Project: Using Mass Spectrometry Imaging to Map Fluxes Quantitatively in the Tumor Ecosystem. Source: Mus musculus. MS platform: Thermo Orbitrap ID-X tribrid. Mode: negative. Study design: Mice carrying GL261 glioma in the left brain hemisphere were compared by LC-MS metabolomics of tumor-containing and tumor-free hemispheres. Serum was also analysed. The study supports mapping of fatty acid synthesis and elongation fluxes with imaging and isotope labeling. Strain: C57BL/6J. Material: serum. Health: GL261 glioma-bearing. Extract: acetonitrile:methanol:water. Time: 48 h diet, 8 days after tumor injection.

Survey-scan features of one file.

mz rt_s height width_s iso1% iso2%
162.983 36 3.1e5 6 - -
465.305 40 2.6e6 8 21 -
557.458 40 1.8e5 10 38 -
283.264 42 2.0e7 10 24 15
287.278 42 1.4e6 10 - -
289.284 42 1.0e6 10 - -
288.281 42 8.1e5 10 - -
885.551 42 7.9e5 8 72 75
888.561 42 6.3e5 8 73 72
291.291 42 5.5e5 10 - -
295.304 42 5.1e5 10 - -
296.308 42 4.7e5 10 - -
290.288 42 4.7e5 10 - -
891.571 42 4.4e5 6 80 69
293.298 42 4.0e5 10 - -
299.318 42 3.9e5 10 22 20
294.301 42 3.7e5 10 - -
269.249 42 3.7e5 10 20 -
292.294 42 3.7e5 10 - -
291.124 42 3.6e5 8 33 -
894.581 42 3.1e5 8 78 56
298.315 42 3.0e5 10 - -
267.233 42 1.9e5 12 - -
309.280 42 1.7e5 10 35 23
897.592 42 1.6e5 8 89 85
279.234 44 6.1e7 10 20 -
255.233 44 4.3e7 10 21 14
281.249 44 3.7e7 10 22 6
303.234 44 1.4e7 10 21 8
327.234 44 1.0e7 10 21 8
253.218 44 8.8e6 10 10 2
277.218 44 6.9e6 12 9 4
319.229 44 6.5e6 10 12 3
259.247 44 5.7e6 8 - -
293.176 44 4.8e6 10 8 -
261.254 44 4.0e6 8 - -
258.243 44 3.3e6 12 - -
260.250 44 3.1e6 8 - -
267.274 44 2.7e6 8 - -
269.280 44 2.3e6 8 26 29
263.260 44 2.3e6 8 - -
262.257 44 2.0e6 8 - -
301.218 44 2.0e6 8 10 -
265.267 44 1.9e6 8 - -
266.270 44 1.6e6 8 - -
268.277 44 1.6e6 8 - -
264.263 44 1.2e6 8 - -
227.202 44 1.0e6 10 10 8
287.269 44 9.0e5 8 - -
305.249 44 7.7e5 10 24 14
295.296 44 6.2e5 10 - -
286.265 44 6.1e5 10 - -
297.311 44 5.0e5 10 - -
289.276 44 4.7e5 8 - -
291.282 44 4.4e5 10 - -
288.272 44 4.3e5 8 - -
294.292 44 3.8e5 8 - -
329.249 44 3.8e5 10 28 21
297.302 44 3.7e5 10 24 -
290.279 44 3.5e5 8 - -
307.264 44 3.3e5 8 23 12
292.286 44 3.1e5 8 - -
296.299 44 2.7e5 12 - -
236.107 44 1.8e5 10 - -
241.217 44 1.7e5 12 18 -
343.228 44 1.6e5 10 23 -
531.301 46 1.6e6 10 24 4
237.150 46 9.3e5 8 9 -
339.233 46 3.1e5 10 22 -
199.170 46 2.9e5 10 10 -
253.145 46 2.8e5 10 - -
221.154 46 2.4e5 10 - -
236.105 46 2.2e5 10 - -
317.212 46 1.6e5 10 - -
157.124 48 7.1e6 8 6 -
199.007 48 3.6e6 10 3 2
171.139 48 1.4e6 10 3 -
119.050 48 4.3e5 10 - -
169.123 48 4.3e5 10 - -
846.587 48 1.8e5 14 82 56
187.007 50 2.5e6 10 2 1
143.108 50 1.7e6 8 - -
165.092 50 8.1e5 10 - -
112.986 50 7.1e5 8 - -
818.556 50 2.4e5 14 73 60
821.567 50 2.2e5 14 68 48
849.598 50 1.6e5 14 59 46
171.103 52 2.5e5 8 - -
129.056 54 6.1e6 8 4 -
112.986 54 5.3e6 8 1 -
93.035 54 1.1e6 6 3 -
514.285 54 2.4e5 12 25 -
172.992 56 1.0e7 12 5 3
68.996 56 5.8e5 6 - -
115.076 56 5.2e5 8 - -
631.336 56 3.7e5 14 35 19
628.326 56 3.6e5 16 - -
149.061 56 3.2e5 8 - -
629.329 56 2.8e5 14 63 -
500.278 56 1.7e5 14 45 -
93.035 58 1.6e6 10 2 -
584.356 58 1.1e6 14 37 -
604.326 58 8.0e5 14 52 -
135.971 58 5.7e5 14 - -
131.071 58 4.6e5 8 - -
476.279 58 2.4e5 14 44 17
580.326 60 4.7e6 14 54 -
583.337 60 3.6e6 12 18 -
172.098 60 1.5e6 8 9 16
94.981 60 1.3e6 32 - -
587.367 60 8.7e5 14 47 -
607.336 60 5.6e5 14 33 12
206.082 60 4.8e5 8 10 21
586.363 60 4.5e5 14 - -
130.087 60 3.0e5 8 - -
433.236 60 2.4e5 12 40 19
591.380 60 1.8e5 14 - -
592.384 60 1.6e5 14 - -
581.356 60 1.5e5 12 - -
556.326 62 3.1e6 12 51 -
115.040 62 2.8e6 8 - -
559.336 62 2.8e6 12 46 -
582.335 62 1.6e6 12 - -
558.333 62 1.4e6 10 - -
561.343 62 9.9e5 10 - -
562.346 62 7.4e5 12 - -
563.349 62 6.7e5 12 - -
76.970 62 5.9e5 24 - -
564.353 62 5.3e5 12 - -
565.356 62 4.8e5 12 - -
570.373 62 3.6e5 12 - -
578.347 62 3.6e5 12 45 17
566.359 62 3.5e5 12 - -
568.366 62 3.5e5 12 - -
589.373 62 3.3e5 14 - -
569.369 62 3.3e5 12 - -
567.363 62 3.1e5 12 - -
571.376 62 3.0e5 12 - -
101.061 62 2.9e5 8 - -
407.280 62 2.9e5 10 23 -
78.959 62 2.7e5 14 - -
590.377 62 2.3e5 14 - -
572.379 62 2.1e5 12 - -
554.347 62 2.1e5 12 45 45
557.356 62 1.7e5 12 48 -
573.383 62 1.6e5 12 40 -
94.981 64 8.7e5 10 - -
146.908 64 3.8e5 8 - -
121.030 64 3.2e5 8 - -
130.931 64 2.5e5 12 - -
85.029 64 1.5e5 8 - -
90.019 66 8.9e5 6 - -
103.040 66 8.5e5 8 4 7
123.902 66 6.8e5 8 - -
125.900 66 4.3e5 6 - -
114.936 66 2.8e5 10 - -
87.009 66 2.5e5 8 - -
89.025 67 1.6e6 10 - -
91.031 70 7.9e5 8 - -
90.028 70 6.9e5 8 - -
193.062 70 2.5e5 12 - -
92.035 72 4.4e6 8 - -
91.031 72 7.3e5 10 - -
135.971 72 4.5e5 8 - -
92.034 76 4.8e6 14 - -
75.009 76 7.1e5 16 1 -
94.981 82 1.4e6 8 - -
178.881 86 2.1e5 10 - -
75.009 88 5.2e5 10 - -
256.237 90 2.4e5 23 - -
178.881 92 3.7e5 10 - -
94.981 94 1.6e6 18 - -
91.031 94 1.6e6 8 - -
76.970 94 7.2e5 32 - -
91.023 94 3.2e5 24 - -
90.028 96 1.6e6 16 - -
89.025 100 4.1e6 22 - -
584.357 100 3.5e5 18 34 -
587.368 100 2.7e5 18 45 -
135.972 102 2.0e6 22 1 1
112.986 102 5.1e5 18 - -
604.327 102 1.7e5 18 58 -
92.035 104 1.3e7 20 - -
580.327 104 1.8e6 12 52 23
556.327 104 1.7e6 10 49 -
559.337 104 1.4e6 10 46 -
94.981 104 1.4e6 14 - -
583.338 104 1.3e6 12 16 -
558.334 104 6.6e5 10 - -
83.025 104 5.1e5 10 - -
561.344 104 4.6e5 10 - -
562.347 104 3.7e5 10 - -
563.350 104 3.6e5 10 - -
564.354 104 2.5e5 10 - -
565.357 104 2.2e5 12 - -
476.280 104 2.2e5 10 30 14
87.009 104 1.9e5 10 - -
566.360 104 1.7e5 12 - -
567.364 104 1.7e5 10 - -
568.367 104 1.6e5 10 - -
570.374 104 1.6e5 12 - -
571.377 104 1.5e5 10 - -
569.371 104 1.5e5 12 - -
202.052 106 8.6e5 10 - -
212.004 108 3.3e7 10 9 4
202.052 108 1.6e7 8 - -
92.035 108 1.3e7 8 0 -
89.025 108 3.7e6 12 - -
204.068 108 2.4e6 10 - -
90.021 108 3.3e5 6 - -
90.020 108 2.9e5 10 - -
90.020 110 4.5e6 6 - -
179.036 110 1.4e6 10 - -
261.045 110 3.7e5 10 - -
378.243 110 1.6e5 8 24 -
92.035 112 3.2e7 8 0 -
89.025 112 9.6e6 8 - -
91.032 112 5.3e6 16 - -
90.028 112 4.5e6 14 - -
94.981 112 1.7e6 6 - -
76.971 112 7.8e5 6 - -
218.105 114 6.9e5 12 3 -
126.906 114 2.9e5 8 - -
92.035 116 1.8e7 8 0 -
89.025 116 4.9e6 8 - -
91.032 116 2.9e6 10 - -
90.029 116 2.4e6 10 - -
94.981 116 6.3e5 8 - -
163.041 118 5.0e5 14 4 -
92.035 122 2.5e7 10 0 -
89.025 122 6.9e6 10 - -
91.032 122 4.1e6 10 - -
193.063 122 2.6e6 16 - -
191.057 122 8.9e5 14 - -
192.060 122 8.8e5 14 - -
163.041 122 5.5e5 10 2 -
119.051 122 2.4e5 10 3 -
92.035 126 2.6e7 6 - -
89.025 126 7.0e6 8 - -
91.032 126 4.1e6 8 2 -
90.029 126 3.5e6 8 3 12
94.981 126 4.5e5 8 - -
189.050 126 2.2e5 20 - -
92.035 130 2.9e7 10 0 1
89.025 130 7.6e6 12 0 1
91.032 130 4.6e6 8 2 -
90.028 130 3.8e6 8 0 11
190.053 130 2.0e6 10 - -
192.066 130 5.9e5 20 2 -
189.057 130 3.5e5 20 9 9
273.987 130 1.6e5 20 - -
91.032 134 3.6e6 12 2 -
90.028 134 3.0e6 10 1 14
181.052 134 5.9e5 10 1 -
103.041 134 5.1e5 6 - -
92.035 136 1.9e7 8 0 1
103.041 138 1.1e6 8 - -
119.036 138 1.8e5 10 - -
94.981 141 1.2e6 8 - -
112.986 143 1.5e5 10 - -
94.981 149 1.7e6 13 - -
135.972 149 8.0e5 17 - -
76.970 149 5.0e5 8 - -
154.948 149 3.0e5 45 - -
172.959 149 2.9e5 15 - -
112.986 149 1.8e5 15 - -
91.023 149 1.8e5 15 - -
157.124 149 1.7e5 15 - -
92.035 153 2.7e6 8 - -
94.981 153 1.6e6 8 - -
89.025 153 9.9e5 13 - -
90.028 153 3.8e5 13 - -
154.948 153 2.4e5 15 - -
112.986 153 1.6e5 15 - -
92.035 155 2.5e6 11 - -
94.981 155 1.6e6 13 - -
89.025 155 9.4e5 6 - -
135.972 155 7.7e5 6 0 -
76.970 155 5.6e5 6 - -
91.032 155 4.1e5 13 1 -
172.959 155 2.5e5 32 - -
91.023 155 1.7e5 11 - -
90.028 158 4.0e5 15 - -
134.048 158 1.7e5 13 2 -
76.970 160 5.8e5 8 - -
193.063 162 1.7e5 11 - -
92.035 164 2.8e6 19 - -
94.981 164 2.3e6 15 - -
89.025 164 1.1e6 19 1 21
135.972 164 1.0e6 19 - -
91.031 164 4.5e5 17 - -
79.958 164 2.4e5 21 - -
124.992 166 1.2e6 15 1 1
76.970 166 8.9e5 13 - -
128.036 166 3.5e5 28 - -
298.958 168 1.6e5 19 3 5
91.031 170 2.8e5 26 - -
94.981 175 1.8e6 6 - -
92.035 175 1.5e6 11 - -
124.992 175 8.9e5 15 0 -
135.972 175 8.3e5 13 - -
89.025 175 6.6e5 9 - -
76.970 175 5.9e5 9 - -
157.124 175 1.7e5 84 4 -
94.981 179 1.8e6 15 - -
92.035 179 1.5e6 17 - -
89.025 179 6.6e5 9 - -
76.970 179 6.3e5 9 - -
89.025 183 5.6e5 9 - -
283.266 183 4.6e5 112 - -
256.237 183 2.1e5 101 2 -
91.022 183 1.7e5 15 - -
80.917 185 8.8e5 8 - -
78.919 185 7.9e5 6 - -
76.970 185 5.6e5 15 - -
80.917 187 1.6e6 11 - -
243.063 189 2.6e5 13 3 2
322.989 192 4.2e5 15 5 98
80.917 194 2.7e6 6 - -
78.919 194 2.3e6 8 - -
135.032 194 1.3e6 11 7 1
94.981 194 9.5e5 8 - -
92.035 194 7.4e5 8 - -
142.918 194 5.3e5 15 - -
140.920 194 5.2e5 8 - -
89.025 194 3.3e5 8 - -
80.916 198 2.9e6 6 - -
135.031 198 1.4e6 13 7 1
142.917 198 5.6e5 13 - -
94.980 200 1.1e6 8 - -
80.917 204 2.6e6 15 - -
78.919 204 2.3e6 15 - -
142.918 204 2.8e5 8 - -
92.035 206 9.0e5 10 - -
135.972 206 7.6e5 13 - -
89.025 206 4.4e5 19 - -
252.886 206 3.0e5 29 2 104
281.017 206 2.6e5 13 - -
154.948 206 1.5e5 27 - -
199.093 208 2.6e6 15 0 -
259.114 208 5.7e5 15 1 1
193.073 208 4.5e5 15 1 -
279.020 208 2.5e5 13 - -
94.981 215 1.4e6 19 - -
92.035 215 8.3e5 12 - -
76.970 215 5.3e5 25 - -
80.917 217 1.8e6 15 - -
78.919 217 1.6e6 15 - -
164.073 219 2.5e6 17 9 -
135.972 219 6.9e5 25 - -
94.981 221 1.4e6 8 - -
92.035 221 7.6e5 8 - -
76.970 221 4.9e5 6 - -
94.981 225 1.4e6 13 - -
92.035 225 7.4e5 13 - -
76.970 227 4.4e5 6 - -
94.981 229 1.3e6 6 - -
78.919 229 5.8e5 9 - -
151.027 231 3.0e6 11 - -
80.917 231 5.4e5 11 - -
78.919 233 4.8e5 11 - -
134.866 233 2.2e5 11 - -
130.088 236 3.1e5 6 - -
151.027 240 4.1e6 17 11 1
94.981 240 1.2e6 17 - -
108.021 240 2.0e5 17 1 -
130.088 244 4.8e6 8 0 -
151.027 248 2.5e6 8 - -
94.981 248 1.2e6 8 - -
92.035 248 8.4e5 8 - -
135.972 248 6.9e5 8 - -
76.970 248 4.7e5 8 - -
131.091 248 3.7e5 12 2 -
130.088 250 5.9e6 10 0 -
89.025 250 4.7e5 38 - -
267.075 252 6.3e6 12 17 10
272.091 252 1.3e6 12 6 1
303.051 252 1.0e6 14 9 28
255.234 252 9.9e5 50 - -
270.085 252 7.4e5 12 - -
76.970 252 4.9e5 37 - -
271.088 252 4.0e5 12 - -
123.903 252 1.9e5 31 - -
571.132 252 1.6e5 10 27 25
135.032 252 1.5e5 16 - -
94.981 254 1.4e6 23 - -
92.035 254 8.6e5 23 - -
135.971 254 7.3e5 23 1 -
134.866 254 3.9e5 8 - -
89.025 256 5.2e5 10 - -
132.868 256 3.9e5 14 - -
226.997 258 6.3e5 19 3 24
134.866 258 4.2e5 17 - -
233.017 258 3.6e5 19 - -
210.932 258 3.0e5 21 - -
89.025 262 4.4e5 13 - -
200.042 265 1.6e5 10 6 35
199.039 267 3.3e6 10 6 35
163.062 267 5.2e5 10 1 -
96.970 267 1.6e5 23 - -
